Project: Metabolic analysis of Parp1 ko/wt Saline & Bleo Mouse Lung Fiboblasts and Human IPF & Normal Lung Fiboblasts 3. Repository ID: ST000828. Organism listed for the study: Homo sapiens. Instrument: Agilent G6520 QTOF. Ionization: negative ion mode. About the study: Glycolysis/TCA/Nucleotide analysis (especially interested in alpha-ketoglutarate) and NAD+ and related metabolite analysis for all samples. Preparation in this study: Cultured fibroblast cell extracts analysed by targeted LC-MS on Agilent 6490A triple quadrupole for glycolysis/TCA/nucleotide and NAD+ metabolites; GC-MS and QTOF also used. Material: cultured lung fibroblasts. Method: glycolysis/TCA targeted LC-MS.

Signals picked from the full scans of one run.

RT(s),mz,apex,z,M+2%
1414,195.808,5.4e2,-,-
1415,331.917,5.7e2,-,-
1417,192.065,4.9e2,-,-
1418,241.218,6.2e2,-,-
1418,978.978,5.7e2,-,-
1419,195.905,5.3e2,-,-
1420,263.051,8.3e2,-,-
1420,214.913,5.1e2,-,-
1421,171.137,7.0e2,-,-
1421,197.806,6.0e2,-,-
1421,195.811,5.2e2,-,-
1421,709.938,5.1e2,-,-
1422,259.016,6.1e2,-,-
1422,1005.977,5.8e2,-,-
1423,195.032,5.7e2,-,-
1423,281.249,5.7e2,-,-
1424,143.107,8.6e2,-,-
1424,882.022,5.5e2,-,-
1425,177.035,5.3e2,-,-
1427,253.018,5.7e2,-,-
1427,366.882,5.6e2,-,-
1428,332.913,7.1e2,-,-
1428,129.091,5.7e2,-,-
1428,211.929,4.9e2,-,-
1428,306.075,9.7e2,-,-
1428,1063.017,8.0e2,-,-
1428,241.216,6.9e2,-,-
1428,325.019,6.3e2,-,-
1428,581.957,5.5e2,-,-
1429,135.893,6.0e2,-,-
1430,248.041,8.5e2,-,-
1431,281.249,5.0e2,-,-
1432,311.910,6.3e2,-,-
1433,272.883,9.7e2,-,-
1433,284.264,6.4e2,-,-
1433,195.806,5.0e2,-,-
1434,119.136,1.0e3,-,-
1434,115.076,7.7e2,-,-
1435,233.921,1.0e3,-,-
1435,959.975,8.9e2,-,-
